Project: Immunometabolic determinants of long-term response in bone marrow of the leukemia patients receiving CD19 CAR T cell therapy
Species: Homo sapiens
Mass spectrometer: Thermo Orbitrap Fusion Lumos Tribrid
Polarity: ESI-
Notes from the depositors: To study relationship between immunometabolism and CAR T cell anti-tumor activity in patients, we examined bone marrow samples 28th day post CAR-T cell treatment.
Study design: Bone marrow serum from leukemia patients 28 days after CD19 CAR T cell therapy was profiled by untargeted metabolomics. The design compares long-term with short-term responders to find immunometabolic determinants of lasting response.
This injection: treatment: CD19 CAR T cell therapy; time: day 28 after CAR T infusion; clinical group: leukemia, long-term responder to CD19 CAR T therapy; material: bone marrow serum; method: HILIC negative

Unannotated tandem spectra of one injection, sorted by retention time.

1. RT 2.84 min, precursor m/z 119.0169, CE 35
strong (>30%): 59.013

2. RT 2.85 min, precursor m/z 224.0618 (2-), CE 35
strong (>30%): 224.062 96.960

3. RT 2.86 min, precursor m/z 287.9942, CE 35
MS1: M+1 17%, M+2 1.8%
strong (>30%): 59.013

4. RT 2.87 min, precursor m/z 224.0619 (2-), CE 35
strong (>30%): 96.960
medium (5-30%): 225.570 98.955

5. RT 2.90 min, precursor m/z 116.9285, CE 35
strong (>30%): 116.928 99.925
medium (5-30%): 71.050

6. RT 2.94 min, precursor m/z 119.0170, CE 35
strong (>30%): 59.013

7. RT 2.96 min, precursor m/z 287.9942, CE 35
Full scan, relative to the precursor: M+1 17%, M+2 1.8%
strong (>30%): 59.013
medium (5-30%): 60.017

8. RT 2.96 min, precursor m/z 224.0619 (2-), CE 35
strong (>30%): 224.062 96.960

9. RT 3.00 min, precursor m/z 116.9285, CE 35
strong (>30%): 116.928 99.925
medium (5-30%): 71.050
weak (<5%): 59.013

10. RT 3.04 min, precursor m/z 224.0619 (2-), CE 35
strong (>30%): 224.061 96.960

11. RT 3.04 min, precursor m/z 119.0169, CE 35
strong (>30%): 59.013

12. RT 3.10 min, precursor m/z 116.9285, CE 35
strong (>30%): 116.928 99.925
medium (5-30%): 71.050 59.013

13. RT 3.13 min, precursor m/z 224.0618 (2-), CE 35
strong (>30%): 224.062 96.960

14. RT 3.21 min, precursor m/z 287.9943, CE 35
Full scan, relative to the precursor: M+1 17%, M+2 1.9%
strong (>30%): 59.013

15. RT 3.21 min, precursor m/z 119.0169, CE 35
strong (>30%): 59.013

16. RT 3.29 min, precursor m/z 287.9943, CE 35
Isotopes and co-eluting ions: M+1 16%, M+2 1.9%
strong (>30%): 59.013

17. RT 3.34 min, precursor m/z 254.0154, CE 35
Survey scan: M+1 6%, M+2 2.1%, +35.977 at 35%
strong (>30%): 61.988

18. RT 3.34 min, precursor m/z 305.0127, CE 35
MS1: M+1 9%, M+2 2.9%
strong (>30%): 112.985 68.995
medium (5-30%): 79.957 59.013

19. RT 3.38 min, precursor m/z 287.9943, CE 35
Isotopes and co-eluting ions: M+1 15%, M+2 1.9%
strong (>30%): 59.013

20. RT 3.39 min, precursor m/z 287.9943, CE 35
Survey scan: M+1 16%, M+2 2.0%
strong (>30%): 59.013
medium (5-30%): 60.017

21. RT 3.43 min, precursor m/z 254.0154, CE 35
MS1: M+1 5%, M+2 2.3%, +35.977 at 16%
strong (>30%): 61.988

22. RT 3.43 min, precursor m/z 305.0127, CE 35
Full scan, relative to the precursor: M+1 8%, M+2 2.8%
strong (>30%): 112.985 68.995
medium (5-30%): 79.957
weak (<5%): 59.013

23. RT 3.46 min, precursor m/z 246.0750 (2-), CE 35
strong (>30%): 246.075 96.960
medium (5-30%): 203.973 185.962 143.952 59.013

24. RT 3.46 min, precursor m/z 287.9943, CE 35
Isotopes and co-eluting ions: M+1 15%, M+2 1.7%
strong (>30%): 59.013

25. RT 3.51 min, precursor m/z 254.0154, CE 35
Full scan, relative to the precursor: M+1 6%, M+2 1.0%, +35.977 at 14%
strong (>30%): 61.988

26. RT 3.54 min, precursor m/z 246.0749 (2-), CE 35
strong (>30%): 246.074 96.960
medium (5-30%): 203.973 185.962 143.952
weak (<5%): 59.013

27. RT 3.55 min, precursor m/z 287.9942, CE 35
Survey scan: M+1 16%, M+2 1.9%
strong (>30%): 59.013

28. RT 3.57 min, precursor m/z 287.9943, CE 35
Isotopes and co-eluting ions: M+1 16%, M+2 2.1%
strong (>30%): 59.013
medium (5-30%): 60.017

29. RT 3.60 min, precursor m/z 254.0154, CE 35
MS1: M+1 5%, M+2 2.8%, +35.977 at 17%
strong (>30%): 61.988

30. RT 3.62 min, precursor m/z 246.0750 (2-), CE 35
strong (>30%): 246.075 96.960
medium (5-30%): 203.973 143.952
weak (<5%): 59.013

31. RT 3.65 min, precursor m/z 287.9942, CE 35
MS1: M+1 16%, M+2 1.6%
strong (>30%): 59.013

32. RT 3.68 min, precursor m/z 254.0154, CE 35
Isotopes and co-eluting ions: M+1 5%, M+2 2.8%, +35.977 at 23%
strong (>30%): 61.988

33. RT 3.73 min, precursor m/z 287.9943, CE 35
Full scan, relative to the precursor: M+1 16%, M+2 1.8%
strong (>30%): 59.013

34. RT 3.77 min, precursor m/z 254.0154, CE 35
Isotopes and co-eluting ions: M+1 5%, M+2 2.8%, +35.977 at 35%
strong (>30%): 61.988

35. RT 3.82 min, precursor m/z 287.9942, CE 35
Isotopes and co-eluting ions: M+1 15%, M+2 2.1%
strong (>30%): 59.013

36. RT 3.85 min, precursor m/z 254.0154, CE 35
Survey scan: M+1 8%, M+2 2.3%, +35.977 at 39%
strong (>30%): 61.988

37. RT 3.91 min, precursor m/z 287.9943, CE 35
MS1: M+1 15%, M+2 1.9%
strong (>30%): 59.013

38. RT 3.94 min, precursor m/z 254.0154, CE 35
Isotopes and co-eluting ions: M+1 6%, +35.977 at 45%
strong (>30%): 61.988

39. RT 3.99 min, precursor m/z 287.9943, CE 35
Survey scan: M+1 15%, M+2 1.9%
strong (>30%): 59.013

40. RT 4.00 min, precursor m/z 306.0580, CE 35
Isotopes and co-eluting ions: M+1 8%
strong (>30%): 61.988

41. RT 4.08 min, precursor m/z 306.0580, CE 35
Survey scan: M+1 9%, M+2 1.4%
strong (>30%): 61.988

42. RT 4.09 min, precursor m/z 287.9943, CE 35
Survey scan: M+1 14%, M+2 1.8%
strong (>30%): 59.013

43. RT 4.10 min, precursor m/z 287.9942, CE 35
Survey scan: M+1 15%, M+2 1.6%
strong (>30%): 59.013
medium (5-30%): 60.017

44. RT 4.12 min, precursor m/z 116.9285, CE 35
strong (>30%): 116.928 99.925 71.050
weak (<5%): 59.013

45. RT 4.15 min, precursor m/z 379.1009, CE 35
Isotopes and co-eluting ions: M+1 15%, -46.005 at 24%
strong (>30%): 135.031
medium (5-30%): 92.025

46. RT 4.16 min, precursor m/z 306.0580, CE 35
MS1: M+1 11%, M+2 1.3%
strong (>30%): 61.988

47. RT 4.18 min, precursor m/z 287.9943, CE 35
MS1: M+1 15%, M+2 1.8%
strong (>30%): 59.013

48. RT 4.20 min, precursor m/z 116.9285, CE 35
strong (>30%): 116.928 99.925 71.050

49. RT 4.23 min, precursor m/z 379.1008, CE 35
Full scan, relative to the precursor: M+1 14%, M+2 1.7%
strong (>30%): 135.031
medium (5-30%): 92.025

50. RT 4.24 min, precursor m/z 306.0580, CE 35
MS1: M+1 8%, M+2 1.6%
strong (>30%): 61.988

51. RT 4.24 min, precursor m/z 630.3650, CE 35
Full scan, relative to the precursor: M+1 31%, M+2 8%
strong (>30%): 135.031
medium (5-30%): 92.025

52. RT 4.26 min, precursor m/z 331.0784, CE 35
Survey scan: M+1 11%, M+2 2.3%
strong (>30%): 87.008
medium (5-30%): 88.012
weak (<5%): 88.004

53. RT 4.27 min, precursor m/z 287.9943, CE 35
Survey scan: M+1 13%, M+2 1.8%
strong (>30%): 59.013

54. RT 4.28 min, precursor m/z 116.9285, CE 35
strong (>30%): 116.928 99.925 71.050

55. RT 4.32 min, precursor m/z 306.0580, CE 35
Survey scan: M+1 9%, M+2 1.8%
strong (>30%): 61.988

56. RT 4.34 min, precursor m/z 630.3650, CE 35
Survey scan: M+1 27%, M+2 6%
strong (>30%): 135.031
medium (5-30%): 92.025

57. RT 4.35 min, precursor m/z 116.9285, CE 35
strong (>30%): 116.928 99.925
medium (5-30%): 71.050

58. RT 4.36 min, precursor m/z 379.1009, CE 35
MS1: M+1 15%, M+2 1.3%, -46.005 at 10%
strong (>30%): 135.031
medium (5-30%): 92.025

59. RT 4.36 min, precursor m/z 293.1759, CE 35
strong (>30%): 236.105 221.154 135.031
medium (5-30%): 293.175 220.146 193.159
weak (<5%): 249.185

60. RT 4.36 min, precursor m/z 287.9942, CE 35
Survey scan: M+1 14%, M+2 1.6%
strong (>30%): 59.013

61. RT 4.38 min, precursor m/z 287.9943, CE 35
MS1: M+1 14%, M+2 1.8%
strong (>30%): 59.013
medium (5-30%): 60.017

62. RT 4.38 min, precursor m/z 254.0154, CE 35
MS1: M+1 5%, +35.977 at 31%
strong (>30%): 61.988

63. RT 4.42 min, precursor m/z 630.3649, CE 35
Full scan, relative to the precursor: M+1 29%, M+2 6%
strong (>30%): 135.031
medium (5-30%): 92.025

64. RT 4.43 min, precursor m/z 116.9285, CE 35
strong (>30%): 116.928 99.925
medium (5-30%): 71.050

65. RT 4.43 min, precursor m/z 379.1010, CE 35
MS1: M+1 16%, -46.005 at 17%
strong (>30%): 135.031
medium (5-30%): 92.025

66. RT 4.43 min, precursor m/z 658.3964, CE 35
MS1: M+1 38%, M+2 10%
strong (>30%): 135.031
medium (5-30%): 92.025

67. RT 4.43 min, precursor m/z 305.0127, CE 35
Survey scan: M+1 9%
strong (>30%): 112.985 68.995
medium (5-30%): 134.023 79.957

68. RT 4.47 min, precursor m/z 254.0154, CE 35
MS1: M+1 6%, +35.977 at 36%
strong (>30%): 61.988

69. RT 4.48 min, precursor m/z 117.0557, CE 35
strong (>30%): 99.925
medium (5-30%): 117.055 71.050

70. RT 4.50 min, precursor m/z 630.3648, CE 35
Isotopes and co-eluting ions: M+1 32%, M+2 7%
strong (>30%): 135.031
medium (5-30%): 92.025

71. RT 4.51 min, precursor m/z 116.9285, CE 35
strong (>30%): 116.928 99.925
medium (5-30%): 71.050

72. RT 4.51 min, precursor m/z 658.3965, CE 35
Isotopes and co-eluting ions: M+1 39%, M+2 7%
strong (>30%): 135.031
medium (5-30%): 92.025

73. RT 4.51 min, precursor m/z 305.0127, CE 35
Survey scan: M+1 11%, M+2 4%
strong (>30%): 112.985 68.995
medium (5-30%): 134.023 79.957 59.013

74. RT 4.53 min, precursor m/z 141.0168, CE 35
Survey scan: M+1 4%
strong (>30%): 59.013
